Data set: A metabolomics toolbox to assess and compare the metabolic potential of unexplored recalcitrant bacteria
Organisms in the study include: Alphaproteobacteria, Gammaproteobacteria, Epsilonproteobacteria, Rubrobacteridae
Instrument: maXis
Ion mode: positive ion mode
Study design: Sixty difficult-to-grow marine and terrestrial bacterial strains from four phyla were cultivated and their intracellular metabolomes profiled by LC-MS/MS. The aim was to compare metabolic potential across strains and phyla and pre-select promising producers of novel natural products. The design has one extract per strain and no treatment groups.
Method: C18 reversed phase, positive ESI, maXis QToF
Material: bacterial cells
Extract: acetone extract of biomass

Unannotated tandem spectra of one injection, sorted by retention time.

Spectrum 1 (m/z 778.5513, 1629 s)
strong (>30%): 129.9876 226.9512 265.9629 309.2790 310.2822
medium (5-30%): 304.9727 440.9478 778.5487

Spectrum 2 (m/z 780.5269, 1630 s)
strong (>30%): 780.5282
weak (<5%): 85.9971 129.9874 226.9522 265.9632 304.9725 309.2790 310.2824 440.9491

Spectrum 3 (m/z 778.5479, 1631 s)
strong (>30%): 129.9875 265.9626 309.2795
medium (5-30%): 90.9771 304.9731 310.2826 778.5519

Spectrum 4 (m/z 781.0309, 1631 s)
strong (>30%): 781.0304
weak (<5%): 129.9877 226.9517 265.9625 304.9738 309.2785 310.2813 401.9369

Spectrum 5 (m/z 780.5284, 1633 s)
strong (>30%): 780.5269
medium (5-30%): 309.2786
weak (<5%): 90.9768 129.9877 226.9510 265.9619 304.9738 310.2823

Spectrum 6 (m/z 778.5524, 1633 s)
strong (>30%): 265.9627 309.2789
medium (5-30%): 129.9875 226.9523 310.2822 778.5526

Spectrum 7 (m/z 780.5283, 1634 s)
strong (>30%): 780.5274
weak (<5%): 90.9765 129.9874 226.9517 265.9621 304.9729 309.2793 310.2821

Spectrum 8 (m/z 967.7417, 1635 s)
strong (>30%): 967.7401
medium (5-30%): 780.5273
weak (<5%): 129.9877

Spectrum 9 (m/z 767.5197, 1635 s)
strong (>30%): 767.5185
medium (5-30%): 90.9767 226.9513 362.9265

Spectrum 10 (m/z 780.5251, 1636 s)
strong (>30%): 780.5277
medium (5-30%): 309.2781
weak (<5%): 90.9765 129.9876 226.9506 265.9633 304.9721 310.2836 401.9373

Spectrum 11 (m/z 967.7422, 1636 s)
strong (>30%): 967.7397

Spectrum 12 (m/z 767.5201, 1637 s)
strong (>30%): 767.5195
medium (5-30%): 226.9519
weak (<5%): 90.9769 765.5427

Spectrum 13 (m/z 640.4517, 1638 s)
strong (>30%): 640.4518
medium (5-30%): 106.0651

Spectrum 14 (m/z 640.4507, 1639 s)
strong (>30%): 640.4509
medium (5-30%): 81.0699 106.0651
weak (<5%): 95.0855

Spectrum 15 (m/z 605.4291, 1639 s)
strong (>30%): 605.4297
medium (5-30%): 265.9633
weak (<5%): 226.9524

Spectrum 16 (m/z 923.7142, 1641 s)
strong (>30%): 923.7129

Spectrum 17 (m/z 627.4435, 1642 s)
strong (>30%): 627.4436
weak (<5%): 90.9766 226.9504

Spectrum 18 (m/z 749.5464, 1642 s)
strong (>30%): 749.5461

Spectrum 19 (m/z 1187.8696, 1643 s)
strong (>30%): 1187.8698
medium (5-30%): 90.9768 158.9635 226.9517 905.6162
weak (<5%): 242.9247 362.9250 903.6006 904.6052 906.6207

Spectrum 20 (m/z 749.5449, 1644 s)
strong (>30%): 749.5469
weak (<5%): 90.9769 226.9529

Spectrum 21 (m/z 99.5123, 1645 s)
strong (>30%): 72.9368 87.0038 88.0041 97.0095
medium (5-30%): 55.9342 57.9344 59.9299 77.9986 78.9987 79.9961 81.9372 82.9964 84.9944 89.0017 96.0094 98.0071

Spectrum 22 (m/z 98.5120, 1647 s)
strong (>30%): 72.9368 77.9987 87.0039 88.0041 97.0095
medium (5-30%): 55.9343 57.9342 74.9374 78.9986 81.9371 82.9962 83.9968 89.0021 96.0093
weak (<5%): 68.9934 70.9411 77.0006 79.9967 86.0060 90.9480

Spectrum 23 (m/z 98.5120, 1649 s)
strong (>30%): 72.9368 77.9986 87.0039
medium (5-30%): 55.9338 57.9344 59.9300 68.9936 78.9988 81.9369 82.9959 88.0040 89.0016 96.0093 97.0092
weak (<5%): 74.9383 79.9964 83.9965 86.0065 90.9474

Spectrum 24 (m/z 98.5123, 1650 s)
strong (>30%): 77.9986 87.0039
medium (5-30%): 72.9371 78.9987 81.9372 82.9962 86.0066 88.0042 96.0093 97.0095
weak (<5%): 55.9340 57.9343 68.9934 74.9371 77.0008 79.9963 83.9966 89.0017 90.9475 96.9997

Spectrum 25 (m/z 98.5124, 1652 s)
strong (>30%): 77.9985 87.0039
medium (5-30%): 72.9369 81.9374 82.9963 88.0041 96.0094 97.0094
weak (<5%): 55.9340 57.9349 68.9934 77.0005 78.9991 83.9965 86.0065 89.0017 90.9475 96.9998

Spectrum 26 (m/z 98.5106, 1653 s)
strong (>30%): 87.0038
medium (5-30%): 72.9368 77.9986 81.9373 82.9964 88.0042 96.0091 97.0097
weak (<5%): 55.9341 57.9343 68.9933 70.9415 78.9987 86.0060 89.0020 90.9476 96.9992

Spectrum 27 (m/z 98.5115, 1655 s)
strong (>30%): 72.9369 77.9985 87.0039
medium (5-30%): 55.9340 68.9933 81.9371 82.9963 88.0041 96.0095 97.0094
weak (<5%): 70.9417 78.9988 86.0063 89.0017 90.9481 97.0001

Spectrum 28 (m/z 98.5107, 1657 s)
strong (>30%): 72.9368 77.9985 87.0038
medium (5-30%): 81.9373 82.9961 86.0061 88.0040 96.0093 97.0094
weak (<5%): 55.9343 57.9343 68.9930 78.9985 90.9478

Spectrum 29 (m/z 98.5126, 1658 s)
strong (>30%): 72.9368 87.0037
medium (5-30%): 55.9339 77.9982 81.9372 82.9963 88.0041 96.0091 97.0096
weak (<5%): 68.9933 70.9414 86.0056 89.0015 90.9475

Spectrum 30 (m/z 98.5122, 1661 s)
strong (>30%): 72.9370 77.9983 87.0037 96.0090
medium (5-30%): 55.9343 81.9371 82.9964 88.0036 97.0094
weak (<5%): 57.9346 68.9933 86.0063 90.9473

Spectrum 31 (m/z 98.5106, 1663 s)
strong (>30%): 72.9369 77.9986 87.0039
medium (5-30%): 55.9341 81.9374 82.9960 88.0043 96.0092 97.0094
weak (<5%): 57.9346 86.0065 96.9992

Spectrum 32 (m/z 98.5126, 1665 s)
strong (>30%): 72.9369 77.9986 87.0038
medium (5-30%): 55.9339 81.9372 82.9962 96.0093
weak (<5%): 68.9935 78.9989 86.0060 88.0038 90.9474 97.0092

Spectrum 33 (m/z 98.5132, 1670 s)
strong (>30%): 72.9370 77.9987 87.0039
medium (5-30%): 55.9342 81.9373 82.9966 88.0042 96.0094
weak (<5%): 68.9934 86.0061 90.9474 97.0095

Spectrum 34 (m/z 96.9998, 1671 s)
strong (>30%): 77.9987 87.0042
medium (5-30%): 55.9342 72.9370 81.9375 82.9963 86.0063
weak (<5%): 68.9937 70.9413

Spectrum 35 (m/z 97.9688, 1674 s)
strong (>30%): 72.9370 77.9987 87.0039
medium (5-30%): 55.9345 68.9935 81.9373 82.9965 96.0094
weak (<5%): 70.9418 86.0062 88.0041

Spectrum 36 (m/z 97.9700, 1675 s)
strong (>30%): 72.9369 87.0040
medium (5-30%): 55.9344 68.9937 77.9986 81.9375 82.9963 88.0043 96.0094
weak (<5%): 86.0061 90.9479

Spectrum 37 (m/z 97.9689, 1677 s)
strong (>30%): 72.9371 77.9986 87.0039
medium (5-30%): 55.9342 81.9374 82.9966 86.0064 96.0094
weak (<5%): 68.9934 77.0010 88.0045 90.9481

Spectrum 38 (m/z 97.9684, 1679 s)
strong (>30%): 72.9370 77.9988 87.0041
medium (5-30%): 55.9346 68.9933 81.9374 82.9966 86.0064 96.0097
weak (<5%): 70.9418 88.0044 90.9479

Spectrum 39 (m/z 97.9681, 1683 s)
strong (>30%): 72.9369 87.0040
medium (5-30%): 55.9342 77.9988 81.9374 82.9967 86.0065 96.0094

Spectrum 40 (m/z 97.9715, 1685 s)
strong (>30%): 72.9371 77.9987 87.0039
medium (5-30%): 55.9341 81.9371 82.9964 86.0063 96.0094
weak (<5%): 68.9929 88.0041

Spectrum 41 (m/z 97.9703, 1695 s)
strong (>30%): 72.9370 77.9988 87.0039
medium (5-30%): 55.9342 81.9374 82.9964 86.0062 88.0049 90.9475 96.0092
